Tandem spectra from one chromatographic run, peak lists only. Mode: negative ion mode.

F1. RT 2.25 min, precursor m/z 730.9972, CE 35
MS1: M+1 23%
strong (>30%): 134.9878
medium (5-30%): 100.9339 220.9877 462.2878 505.5215 552.3373 594.3870 596.3113 611.3255 614.8336

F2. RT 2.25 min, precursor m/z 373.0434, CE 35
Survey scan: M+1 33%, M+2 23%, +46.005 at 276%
strong (>30%): 174.9556 327.2892 357.0116
medium (5-30%): 136.0443 143.8438 146.9604 158.1936 192.7779 363.3509

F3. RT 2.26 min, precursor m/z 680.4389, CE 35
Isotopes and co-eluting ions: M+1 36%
strong (>30%): 680.4390
weak (<5%): 235.9454 239.2218 344.1671 355.8425

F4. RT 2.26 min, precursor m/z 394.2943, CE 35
strong (>30%): 101.9743 122.9804 200.0912 217.1231 230.1708 258.7304 331.0913 382.6917

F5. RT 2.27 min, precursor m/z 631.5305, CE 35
strong (>30%): 299.2579
medium (5-30%): 77.0488 100.8936 116.9991 407.2811 552.1580

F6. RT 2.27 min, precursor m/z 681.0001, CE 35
strong (>30%): 84.9900 109.1170 121.1182 129.1447 153.9441 236.1843 393.4279

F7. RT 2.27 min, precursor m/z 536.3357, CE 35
strong (>30%): 89.0237 225.9986 232.8659 266.9520 358.0959 490.1903 520.1163
medium (5-30%): 183.9035

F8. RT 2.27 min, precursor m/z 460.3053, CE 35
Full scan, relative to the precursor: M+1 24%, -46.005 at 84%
strong (>30%): 72.9572 85.9888 126.9151 271.8323 450.9786

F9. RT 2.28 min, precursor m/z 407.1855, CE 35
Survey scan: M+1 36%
strong (>30%): 407.1847
medium (5-30%): 106.0595 125.0979 143.1764 186.9286 227.0343 360.4422

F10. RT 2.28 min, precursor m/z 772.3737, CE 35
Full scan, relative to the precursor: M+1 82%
strong (>30%): 100.9330 158.9745 176.2214 180.7977 419.1498 462.2845 496.8868 572.4422 594.3821 726.4761

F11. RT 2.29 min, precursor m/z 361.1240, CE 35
strong (>30%): 61.9878
medium (5-30%): 65.0306 70.0317 88.1002 154.0612 177.9727 194.7843

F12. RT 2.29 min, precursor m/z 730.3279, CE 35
strong (>30%): 100.9334 148.9991 188.8046 418.1674 462.2869 552.3383 594.3831 615.7659 666.3459 684.4352

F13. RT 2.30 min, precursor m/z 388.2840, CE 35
strong (>30%): 89.0238 92.0500 170.8987 272.2579 272.9233 344.2952 388.2835

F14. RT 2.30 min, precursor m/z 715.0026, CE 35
strong (>30%): 112.0895 179.0088 344.8239 361.8077 373.2246 402.8990 500.1701 552.2365 584.7198 593.9509

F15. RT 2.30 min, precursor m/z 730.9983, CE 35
strong (>30%): 134.9876 462.2871 552.3375 684.4385
medium (5-30%): 93.9935 220.9879 332.8263 594.3864 601.4863 648.3264

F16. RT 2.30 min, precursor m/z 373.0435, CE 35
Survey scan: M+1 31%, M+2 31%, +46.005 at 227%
strong (>30%): 327.2892
medium (5-30%): 72.0557 75.9526 119.1061 149.9632 153.0541 174.9556 179.1388 225.0068 304.9120

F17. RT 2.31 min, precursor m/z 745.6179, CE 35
strong (>30%): 299.2576
medium (5-30%): 121.1619 148.9106 149.1243 243.1901 306.2470 324.0913 545.3315 671.4180 722.0650

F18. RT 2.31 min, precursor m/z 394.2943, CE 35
strong (>30%): 173.4029 173.4122
medium (5-30%): 70.1829 76.1722 79.2193 89.3920 102.4251 159.2665 364.1228

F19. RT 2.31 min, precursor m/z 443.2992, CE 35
strong (>30%): 82.9015 102.9562 275.9865 276.8745 284.8295 290.3574 328.8690 428.0351 432.7508

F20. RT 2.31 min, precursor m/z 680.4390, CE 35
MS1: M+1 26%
strong (>30%): 680.4393
medium (5-30%): 104.9073 230.0720 375.3894 425.5058 478.2716 482.0432 635.4158
weak (<5%): 511.0787

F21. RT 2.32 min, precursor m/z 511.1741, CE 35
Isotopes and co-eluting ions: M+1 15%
strong (>30%): 102.9561 315.0611 333.0715 465.1682
medium (5-30%): 112.9852 153.1015 225.9984 238.9296 260.8805 306.9190

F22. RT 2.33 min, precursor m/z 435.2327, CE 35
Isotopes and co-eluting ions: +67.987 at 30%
strong (>30%): 299.2576 367.2453 419.8527
medium (5-30%): 84.8750 109.9346 128.9741 357.9600 389.8187

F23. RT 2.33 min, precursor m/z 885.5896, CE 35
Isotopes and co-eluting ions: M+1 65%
strong (>30%): 147.0219 235.1615 408.8614 449.3032 493.2939 541.1291 567.7222 621.4285 621.4929 633.5343

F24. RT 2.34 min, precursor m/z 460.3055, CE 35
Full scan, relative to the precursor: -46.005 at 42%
strong (>30%): 160.1782 254.8722 276.0832 296.3083 427.9549 456.5593

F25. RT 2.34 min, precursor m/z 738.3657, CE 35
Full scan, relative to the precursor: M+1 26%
strong (>30%): 449.3026 493.2938 553.3158
medium (5-30%): 98.0457 109.9713 112.9166 121.9944 149.0802 209.0656 572.0703

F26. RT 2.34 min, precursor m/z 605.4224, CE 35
strong (>30%): 100.9331 103.0847 158.9745 222.1949 245.2945 291.1941 307.1727 325.1827 373.3902 605.4233

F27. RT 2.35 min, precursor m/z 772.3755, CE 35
strong (>30%): 100.9330 158.9743 468.0139 558.1715 594.3817 652.1637 726.4791
medium (5-30%): 115.9200 303.1519 339.3224

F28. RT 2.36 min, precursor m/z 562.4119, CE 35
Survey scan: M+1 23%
strong (>30%): 562.4129
medium (5-30%): 73.9823 82.0228 112.9849 217.8484 262.1692 311.3224 429.4680 517.3875 547.5809

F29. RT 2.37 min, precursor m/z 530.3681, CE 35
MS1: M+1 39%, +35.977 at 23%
strong (>30%): 96.8863 153.9391 174.9559 193.0742 211.0648 218.8282 323.8652 347.4166 526.4841 527.7348

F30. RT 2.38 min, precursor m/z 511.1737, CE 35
strong (>30%): 333.0718 465.1684
medium (5-30%): 94.0650 168.0953 169.9477 211.9537 260.8812

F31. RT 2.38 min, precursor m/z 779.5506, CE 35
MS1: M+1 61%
strong (>30%): 733.5457
medium (5-30%): 108.8702 238.9604 253.8751 265.7043 302.1167 494.3938 559.0106 565.0313 761.0898

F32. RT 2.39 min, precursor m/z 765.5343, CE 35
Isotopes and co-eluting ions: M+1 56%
strong (>30%): 524.4065 719.5293
medium (5-30%): 98.8556 116.9842 230.2215 274.9334 476.3828 494.3925 555.2584

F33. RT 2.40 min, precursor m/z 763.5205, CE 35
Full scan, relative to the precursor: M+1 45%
strong (>30%): 627.5181 717.5140 717.5679
medium (5-30%): 151.0862 180.0617 257.2172 271.1827 284.0101 311.9828 561.0900

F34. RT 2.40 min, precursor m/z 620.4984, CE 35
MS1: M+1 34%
strong (>30%): 620.4983
medium (5-30%): 110.0719 134.1209 154.0611 166.8286

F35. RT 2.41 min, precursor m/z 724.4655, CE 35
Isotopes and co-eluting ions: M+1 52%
strong (>30%): 724.4699
medium (5-30%): 103.9872 109.9026 566.9359 632.4514 649.4359 666.7847

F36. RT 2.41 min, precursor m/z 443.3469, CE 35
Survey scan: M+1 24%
strong (>30%): 102.0557 102.9564 119.9490 127.8756 160.1423 238.9294 276.2749 280.1493 337.4087 380.1342

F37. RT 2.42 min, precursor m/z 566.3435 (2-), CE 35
strong (>30%): 173.4005 173.4103 281.2471 506.3230
medium (5-30%): 172.6993 527.8253 598.1702 708.2856 967.6392 1015.6046

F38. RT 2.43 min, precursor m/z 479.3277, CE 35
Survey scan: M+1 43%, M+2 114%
strong (>30%): 479.3274
medium (5-30%): 78.9584
weak (<5%): 82.9349 98.0484 105.8830 132.0001 245.8521

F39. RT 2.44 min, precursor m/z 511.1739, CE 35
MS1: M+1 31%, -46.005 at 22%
strong (>30%): 102.9562 315.0612 333.0719 465.1687
medium (5-30%): 112.9850 182.8157 184.0425 225.9984 228.0145 306.9180

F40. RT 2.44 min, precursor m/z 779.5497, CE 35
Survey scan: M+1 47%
strong (>30%): 733.5455
medium (5-30%): 151.0867 168.1131 288.7155 476.3829 494.3934 502.3884 508.9761 524.4044 536.0477

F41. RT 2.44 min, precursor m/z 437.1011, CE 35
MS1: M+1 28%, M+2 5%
strong (>30%): 423.0762 424.0836
medium (5-30%): 89.0028 422.0725

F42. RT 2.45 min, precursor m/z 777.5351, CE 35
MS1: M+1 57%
strong (>30%): 492.3788 731.5303
medium (5-30%): 151.0868 276.2932 322.2722 371.7106 387.4446 474.3705 507.7595 522.3891

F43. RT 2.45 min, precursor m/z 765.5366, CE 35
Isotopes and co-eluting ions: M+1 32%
strong (>30%): 494.3934 719.5299
medium (5-30%): 326.3608 394.2528 411.2581 476.3845 616.3023 629.3174 629.5256 719.3719

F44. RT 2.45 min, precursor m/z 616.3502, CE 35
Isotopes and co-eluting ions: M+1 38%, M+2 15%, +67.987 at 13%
strong (>30%): 481.2979 571.3475
medium (5-30%): 96.0635 196.2239 302.2921 375.2378 376.2407 463.2861 480.2956 555.3170

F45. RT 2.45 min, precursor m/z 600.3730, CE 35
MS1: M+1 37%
strong (>30%): 229.7737 396.8500 401.2996 464.2725 477.2542 487.9050 513.8554 554.3688

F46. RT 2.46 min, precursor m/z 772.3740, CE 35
strong (>30%): 100.9329 158.9745 462.2844 594.3809 726.4791
medium (5-30%): 115.9200 391.3688 523.6019 545.6464 694.1383

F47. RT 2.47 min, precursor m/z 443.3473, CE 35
strong (>30%): 70.0714 102.9561 238.9297 246.0550 322.8464
medium (5-30%): 72.0756 84.9082 204.8700

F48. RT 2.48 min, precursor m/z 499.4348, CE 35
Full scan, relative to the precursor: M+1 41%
strong (>30%): 499.4348
medium (5-30%): 74.9474 138.8250 150.1332 158.9777 171.1019 230.9491 326.1339 453.3556

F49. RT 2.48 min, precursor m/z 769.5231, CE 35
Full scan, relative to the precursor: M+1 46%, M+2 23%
strong (>30%): 322.9555 476.3851 480.3765 485.8409 494.3935 552.3392 705.4912 731.5276 733.5447 769.5248

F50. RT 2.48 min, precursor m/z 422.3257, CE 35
strong (>30%): 244.0088 358.2844 376.1054
medium (5-30%): 64.0890 68.9635 69.9472 133.0348 225.9987 235.8421

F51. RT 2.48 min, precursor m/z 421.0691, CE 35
strong (>30%): 89.0238 357.2810
medium (5-30%): 151.8358 249.7407 307.1927 385.0736 391.0529

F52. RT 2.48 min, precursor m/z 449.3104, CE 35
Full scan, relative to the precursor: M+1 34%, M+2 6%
strong (>30%): 119.8420 236.9724 273.0414 274.7428 351.8340 397.9318 406.4520

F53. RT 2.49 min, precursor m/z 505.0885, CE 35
strong (>30%): 441.1930
medium (5-30%): 437.1009
weak (<5%): 164.9263 259.0813 261.7453 422.0763 436.5276 441.2296 457.0630 459.2042

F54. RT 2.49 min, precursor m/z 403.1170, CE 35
strong (>30%): 388.0930 403.1175
medium (5-30%): 89.9484 92.8615 110.0120 184.9767 209.1169 251.9462 380.1828 388.8458

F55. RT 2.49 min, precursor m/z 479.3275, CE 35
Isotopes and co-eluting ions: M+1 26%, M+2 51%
strong (>30%): 479.3277
weak (<5%): 72.1003 78.9586 101.8781 267.0084 276.7935

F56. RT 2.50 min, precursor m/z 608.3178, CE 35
strong (>30%): 145.0259 196.8333 198.0711 201.2000 239.9043 305.8422 314.2450 384.7115

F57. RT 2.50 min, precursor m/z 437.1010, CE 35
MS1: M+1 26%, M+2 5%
strong (>30%): 421.0701 422.0779 437.1012

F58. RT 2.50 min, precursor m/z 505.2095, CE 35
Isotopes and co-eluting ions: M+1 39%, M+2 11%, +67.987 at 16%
strong (>30%): 441.1932
medium (5-30%): 437.1010
weak (<5%): 147.8683 158.9449 164.9261 232.9207 259.0808 422.0773 441.1581 459.2044

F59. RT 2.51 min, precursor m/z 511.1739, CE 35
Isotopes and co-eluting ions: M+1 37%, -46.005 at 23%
strong (>30%): 315.0612 333.0719 465.1685
medium (5-30%): 96.0124 102.9565 112.9850 225.9985 228.0149 229.8232 238.9299

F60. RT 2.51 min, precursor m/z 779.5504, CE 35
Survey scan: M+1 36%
strong (>30%): 733.5444
medium (5-30%): 168.1129 186.1240 221.1013 454.6525 476.3831 494.3932 524.4045 594.7293 652.6289

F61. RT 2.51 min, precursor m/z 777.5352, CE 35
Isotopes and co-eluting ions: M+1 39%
strong (>30%): 731.5304
medium (5-30%): 130.0866 151.0868 177.8860 186.1238 260.0482 292.3537 342.3710 492.3795 617.5733

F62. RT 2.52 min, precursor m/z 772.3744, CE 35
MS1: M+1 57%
strong (>30%): 462.2849 594.3804 726.4789
medium (5-30%): 100.9329 115.9200 158.9746 298.1739 347.2779 528.9456 552.8815

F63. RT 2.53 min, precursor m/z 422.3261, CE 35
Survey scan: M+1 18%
strong (>30%): 244.0091 376.1056
medium (5-30%): 64.9905 106.8972 218.1944 225.9995 357.2921 364.7900 368.1485 390.1796

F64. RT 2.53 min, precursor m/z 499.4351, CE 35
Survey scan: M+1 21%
strong (>30%): 499.4350
medium (5-30%): 70.9866 125.0967 226.9652 255.2325 263.1832 309.6877 379.3926 407.3874 479.6851

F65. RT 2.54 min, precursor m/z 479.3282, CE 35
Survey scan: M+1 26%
strong (>30%): 479.3282
medium (5-30%): 224.8815 247.1997 256.0551 365.9299 417.7410

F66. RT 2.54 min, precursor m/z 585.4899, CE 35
strong (>30%): 253.2162
medium (5-30%): 96.9596 98.0674 128.9130 150.9642 222.9366 478.3066

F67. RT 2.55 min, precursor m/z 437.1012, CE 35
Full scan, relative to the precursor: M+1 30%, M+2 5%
strong (>30%): 421.0698 422.0778 437.1011
weak (<5%): 164.9261 185.9445 198.9412 200.2231

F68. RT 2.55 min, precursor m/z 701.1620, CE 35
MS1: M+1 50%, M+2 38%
strong (>30%): 90.0195 91.0222 118.1178 152.8474 223.0278 335.8776 405.8087 658.8810

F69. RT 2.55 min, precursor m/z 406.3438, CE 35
strong (>30%): 73.8984 123.0045 177.0920 207.9843 332.2684 339.0926 339.8908

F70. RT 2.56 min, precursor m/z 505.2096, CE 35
strong (>30%): 441.1934
medium (5-30%): 129.9991 164.9260 286.1109 316.9950 317.0162 417.3676 436.9525

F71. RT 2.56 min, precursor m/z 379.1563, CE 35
strong (>30%): 146.9604 174.9551
medium (5-30%): 242.9421 379.1552
weak (<5%): 74.0353 116.9279 118.9655 288.1832

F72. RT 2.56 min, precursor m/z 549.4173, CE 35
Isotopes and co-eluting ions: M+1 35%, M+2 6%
strong (>30%): 96.9594
medium (5-30%): 101.9113 102.8836 123.0840 154.8108 228.8163 456.3074

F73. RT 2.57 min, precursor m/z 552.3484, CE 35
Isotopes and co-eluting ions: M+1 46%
strong (>30%): 112.9850 253.2161
medium (5-30%): 304.9330 470.9359 506.2879

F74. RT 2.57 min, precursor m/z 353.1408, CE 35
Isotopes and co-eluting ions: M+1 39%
strong (>30%): 116.9279 353.1411
medium (5-30%): 91.9122 100.9332 125.8691 282.1005 333.2731

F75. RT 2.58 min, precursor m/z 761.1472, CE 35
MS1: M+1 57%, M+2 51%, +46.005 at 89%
strong (>30%): 170.9444 213.1097 225.0060 228.1040 286.2177 315.1129 421.3372 448.4901 545.4691 556.7485

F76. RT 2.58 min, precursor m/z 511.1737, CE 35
strong (>30%): 333.0721 465.1685
medium (5-30%): 102.9563 112.9851 184.0427 225.9988 228.0144 238.9306 315.0611 404.6957

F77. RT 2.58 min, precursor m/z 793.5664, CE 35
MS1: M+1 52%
strong (>30%): 747.5617
medium (5-30%): 287.7175 504.4168 522.4248 552.4348 570.0894 580.1221
weak (<5%): 102.8879 115.9769

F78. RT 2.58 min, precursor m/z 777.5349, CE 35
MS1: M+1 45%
strong (>30%): 731.5288
medium (5-30%): 144.9526 151.0863 298.8502 402.3111 460.4532 474.3655 492.3760 522.3877 688.3713

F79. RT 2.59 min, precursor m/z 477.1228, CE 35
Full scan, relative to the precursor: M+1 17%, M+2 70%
strong (>30%): 405.1690 441.1455 477.1216
medium (5-30%): 128.9230 143.1256 192.2189 220.0628

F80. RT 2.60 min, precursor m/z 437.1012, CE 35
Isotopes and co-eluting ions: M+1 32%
strong (>30%): 421.0700 422.0780 437.1013
medium (5-30%): 164.9267
weak (<5%): 314.9998

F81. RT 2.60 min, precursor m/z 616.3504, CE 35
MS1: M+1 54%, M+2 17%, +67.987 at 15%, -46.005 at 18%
strong (>30%): 481.2982 549.4176 571.3481
medium (5-30%): 191.2242 292.7141 376.2393 459.2667 472.6688 480.2962 601.3576

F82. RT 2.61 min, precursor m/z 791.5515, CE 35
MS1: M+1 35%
strong (>30%): 745.5448
medium (5-30%): 210.8183 238.1547 259.1997 273.0629 288.9108 292.8535 416.7842 497.3595 520.4102

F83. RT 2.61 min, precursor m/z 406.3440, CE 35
strong (>30%): 74.8882 91.0046 107.9060 180.8357 194.7972 206.0894 233.1012 332.2691

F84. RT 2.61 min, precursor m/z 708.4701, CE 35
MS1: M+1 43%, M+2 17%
strong (>30%): 708.4755
weak (<5%): 124.9903 219.0753 231.7431 254.1269 290.3252 296.9867 663.4517

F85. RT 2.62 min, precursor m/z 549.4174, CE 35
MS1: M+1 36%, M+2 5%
strong (>30%): 549.4171
medium (5-30%): 96.9594
weak (<5%): 173.4035

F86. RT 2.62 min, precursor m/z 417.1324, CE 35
strong (>30%): 417.1328
medium (5-30%): 68.0340 105.1302 143.9533 200.1663 279.2323 373.0696 387.0865 398.2465 402.1094

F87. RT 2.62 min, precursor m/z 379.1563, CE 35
strong (>30%): 146.9604 174.9552
medium (5-30%): 116.9280 242.9424 379.1569
weak (<5%): 96.0804 104.0977 164.0225 206.9018 342.3557

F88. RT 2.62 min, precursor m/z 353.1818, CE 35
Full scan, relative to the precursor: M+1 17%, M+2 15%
strong (>30%): 173.4025 173.4120
medium (5-30%): 64.1244 94.4010 101.0283 122.1744 144.8740 157.3729 205.2675 237.3195

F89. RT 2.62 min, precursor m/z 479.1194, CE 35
strong (>30%): 405.1692 441.1466
medium (5-30%): 169.1482 191.0769 370.1307 375.3060 394.8634 415.3195 443.1419 479.1191

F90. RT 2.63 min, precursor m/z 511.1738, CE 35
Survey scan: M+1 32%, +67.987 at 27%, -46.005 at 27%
strong (>30%): 333.0719 465.1684
medium (5-30%): 102.9561 238.9306 245.0108 306.9176 315.0612 317.3259 357.3896 357.9203

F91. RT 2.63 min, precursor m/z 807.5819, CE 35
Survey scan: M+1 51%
strong (>30%): 522.4251 761.4218 761.5765
medium (5-30%): 130.0868 225.0062 299.0249 504.4153 552.4370 561.4274 629.5205

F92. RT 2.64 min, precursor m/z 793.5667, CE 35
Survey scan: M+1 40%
strong (>30%): 747.5591
medium (5-30%): 165.1734 199.0967 201.0483 363.6863 504.4141 522.4216 532.5110 716.9453 725.5065

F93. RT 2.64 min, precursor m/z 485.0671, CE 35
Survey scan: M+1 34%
strong (>30%): 112.9847 439.2844
medium (5-30%): 78.9379 102.0499 163.0841 277.0828 312.7798 333.1192 336.7824 467.9270

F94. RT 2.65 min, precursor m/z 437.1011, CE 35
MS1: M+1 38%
strong (>30%): 421.0704 422.0776 437.1010
medium (5-30%): 66.9626 104.0415 107.9203 139.9391 164.9263 232.9122 296.1051

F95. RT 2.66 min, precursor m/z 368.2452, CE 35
strong (>30%): 199.0444 224.0761 296.0971 324.0918
medium (5-30%): 111.0816 177.9625 181.0341 183.0493 186.2076 268.0655

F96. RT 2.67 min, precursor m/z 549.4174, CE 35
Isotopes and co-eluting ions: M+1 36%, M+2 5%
strong (>30%): 549.4169
medium (5-30%): 96.9594
weak (<5%): 333.1655 464.0751 489.5054

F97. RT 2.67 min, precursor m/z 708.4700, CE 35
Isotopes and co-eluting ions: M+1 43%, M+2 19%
strong (>30%): 708.4755
weak (<5%): 96.9601 99.0905 132.9615 149.8083 157.9039 163.9199 169.9250 538.8682 663.4514

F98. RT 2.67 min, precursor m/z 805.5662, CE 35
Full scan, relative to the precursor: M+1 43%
strong (>30%): 627.5172 759.5597
medium (5-30%): 219.8378 229.0182 308.8468 431.0931 439.3161 450.6500 520.4068 550.4235

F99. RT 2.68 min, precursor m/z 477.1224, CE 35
strong (>30%): 100.8914 115.0924 206.0640 337.2143 405.1690 411.4940 441.1450 447.2059

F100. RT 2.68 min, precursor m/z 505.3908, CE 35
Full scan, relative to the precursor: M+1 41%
strong (>30%): 505.3911
medium (5-30%): 96.9594
weak (<5%): 112.0922 115.1127 128.9363 164.9266 260.7348 300.2197

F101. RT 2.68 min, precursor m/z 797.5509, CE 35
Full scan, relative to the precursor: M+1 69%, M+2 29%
strong (>30%): 483.7038 504.4142 515.5771 576.9125 633.5848 745.6710 761.5746 797.5519
medium (5-30%): 308.9207 324.8290

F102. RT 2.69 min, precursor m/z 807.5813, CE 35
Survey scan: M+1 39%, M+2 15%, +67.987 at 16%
strong (>30%): 761.5771
medium (5-30%): 165.0396 223.0275 225.0067 299.0253 504.4155 522.4256 552.4370 605.7370 761.4163

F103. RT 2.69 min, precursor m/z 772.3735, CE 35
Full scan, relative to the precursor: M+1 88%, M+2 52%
strong (>30%): 100.9329 158.9747 177.8571 218.2707 292.7025 320.0330 462.2867 594.3809 714.8497 726.4802

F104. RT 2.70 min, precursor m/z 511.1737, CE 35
strong (>30%): 102.9561 333.0713 465.1682
medium (5-30%): 83.8812 121.0095 134.8527 171.8404 238.9314 315.0625 440.1699

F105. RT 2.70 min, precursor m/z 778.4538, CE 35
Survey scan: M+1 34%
strong (>30%): 122.9925 139.0104 147.1488 184.0283 211.7740 263.9265 357.6622 732.4505
medium (5-30%): 90.0527

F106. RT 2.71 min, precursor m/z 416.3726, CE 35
strong (>30%): 84.0086 173.4060
medium (5-30%): 67.4487 71.1505 78.2499 112.3613 121.9585 152.9078 172.2462 297.6668

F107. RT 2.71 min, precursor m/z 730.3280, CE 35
strong (>30%): 100.9336 115.9207 158.9756 375.2398 462.2872 552.3364 594.3842 684.4344
medium (5-30%): 527.1460 552.1317

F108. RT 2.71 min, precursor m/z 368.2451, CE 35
strong (>30%): 224.0763 296.0970 324.0916
medium (5-30%): 179.0185 181.0349 199.0443 214.8951 251.9977 301.1586 308.0247

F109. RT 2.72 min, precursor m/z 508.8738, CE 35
strong (>30%): 174.9553 304.9128
medium (5-30%): 106.0506 210.9899 394.2845

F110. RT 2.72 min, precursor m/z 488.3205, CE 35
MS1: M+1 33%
strong (>30%): 147.3162 173.4061
medium (5-30%): 125.8531 147.2967 147.3068 147.3260 147.3338 185.5659 226.1956 359.2499

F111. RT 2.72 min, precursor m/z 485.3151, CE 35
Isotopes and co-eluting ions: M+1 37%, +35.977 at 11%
strong (>30%): 116.0499 273.1020
medium (5-30%): 95.0643 112.1011 153.0216 199.8155 234.0368 485.3163

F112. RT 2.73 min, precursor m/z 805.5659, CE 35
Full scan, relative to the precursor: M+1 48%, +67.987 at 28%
strong (>30%): 520.4095 627.5184 759.5599
medium (5-30%): 151.0865 158.9750 222.2484 247.0455 550.4207 639.1319 759.6254

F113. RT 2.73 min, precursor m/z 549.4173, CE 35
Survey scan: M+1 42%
strong (>30%): 549.4172
medium (5-30%): 347.2760 427.4835

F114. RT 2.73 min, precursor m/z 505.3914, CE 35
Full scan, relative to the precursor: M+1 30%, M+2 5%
strong (>30%): 505.3911
medium (5-30%): 96.9594
weak (<5%): 164.9262 450.7181

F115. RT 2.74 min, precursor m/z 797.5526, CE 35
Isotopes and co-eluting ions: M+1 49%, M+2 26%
strong (>30%): 761.5774 797.5508
medium (5-30%): 99.1071 110.0111 152.1462 190.0213 258.9686 322.2823 522.4243 702.2522

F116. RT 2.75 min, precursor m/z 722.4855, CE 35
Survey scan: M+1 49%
strong (>30%): 722.4910
medium (5-30%): 96.9600 310.9420
weak (<5%): 95.9315 112.8610 260.3125

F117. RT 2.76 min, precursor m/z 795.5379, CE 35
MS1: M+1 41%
strong (>30%): 197.0299 401.0877 681.3741 682.9186 759.5631 795.5382
medium (5-30%): 88.0099 106.8585 123.1010 143.9612

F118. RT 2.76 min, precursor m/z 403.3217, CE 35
strong (>30%): 95.9922 100.1031 250.3025 251.3056 320.7741 365.0266 368.4361

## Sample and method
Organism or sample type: Homo sapiens
Mass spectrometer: Obitrap ID-X Tribrid
Sample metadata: time: 834 days post-mortem; method: HILIC, negative ESI, metabolomics; clinical group: deceased body donor; decomposition stage: Skeletonised; material: tibial bone
Data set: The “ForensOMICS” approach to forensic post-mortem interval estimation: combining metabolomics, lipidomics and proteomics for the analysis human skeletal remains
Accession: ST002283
